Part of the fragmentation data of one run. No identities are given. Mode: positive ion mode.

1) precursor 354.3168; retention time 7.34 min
82.9412 , 90
113.0412 , 78
140.1378 , 100
286.3131 , 87
288.8348 , 90
312.0375 , 78
312.0726 , 78
314.2855 , 73
331.3077 , 91
331.3463 , 76

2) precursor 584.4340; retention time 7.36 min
133.0887 , 28
182.8978 , 23
192.0069 , 31
323.9230 , 23
393.9963 , 21
399.0236 , 27
522.7656 , 24
545.0518 , 24
564.7188 , 20
584.4380 , 100

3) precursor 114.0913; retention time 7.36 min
78.9653 , 23
93.1997 , 29
114.0897 , 100

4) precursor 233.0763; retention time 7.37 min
82.0762 , 34
179.0388 , 44
197.1228 , 18
199.2273 , 40
217.2091 , 40
233.0790 , 100

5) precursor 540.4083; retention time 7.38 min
158.9722 , 28
177.1161 , 31
204.1539 , 30
301.2741 , 39
339.0514 , 29
495.3278 , 32
495.3924 , 43
495.9164 , 28
524.3853 , 31
540.4095 , 100

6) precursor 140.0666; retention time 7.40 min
84.9631 , 58
85.9628 , 39
102.9701 , 65
112.0879 , 30
140.0683 , 100

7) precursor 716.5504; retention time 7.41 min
165.1343 , 51
177.1165 , 100
326.2066 , 51
350.2039 , 44
480.8048 , 40
503.3022 , 55
620.6163 , 43
667.7030 , 48
714.4587 , 47
716.5531 , 74

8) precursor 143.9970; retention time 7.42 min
104.0441 , 33
121.9690 , 100
131.9606 , 29

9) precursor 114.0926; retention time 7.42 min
87.9837 , 25
90.9489 , 17
101.0147 , 18
114.0908 , 100

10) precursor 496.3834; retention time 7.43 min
128.9566 , 53
133.0911 , 56
147.0120 , 40
209.1349 , 50
283.1836 , 43
357.8266 , 47
399.2663 , 44
402.8733 , 42
451.3653 , 80
496.3810 , 100

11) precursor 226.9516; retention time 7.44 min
90.9756 , 100
143.9644 , 33
158.9614 , 92
161.9918 , 18
173.0962 , 32
184.9929 , 38
185.9784 , 34
203.9439 , 31
204.0120 , 35
218.2448 , 45

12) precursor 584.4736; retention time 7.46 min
133.0819 , 45
327.1946 , 49
330.3052 , 50
336.8479 , 40
371.2266 , 97
371.2874 , 77
372.2513 , 46
486.0672 , 41
534.7103 , 43
584.4801 , 100

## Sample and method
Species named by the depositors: Homo sapiens
Acquired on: maXis
Preparation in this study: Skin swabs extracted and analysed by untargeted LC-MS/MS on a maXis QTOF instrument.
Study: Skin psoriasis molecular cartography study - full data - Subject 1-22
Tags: Skin, Psoriasis
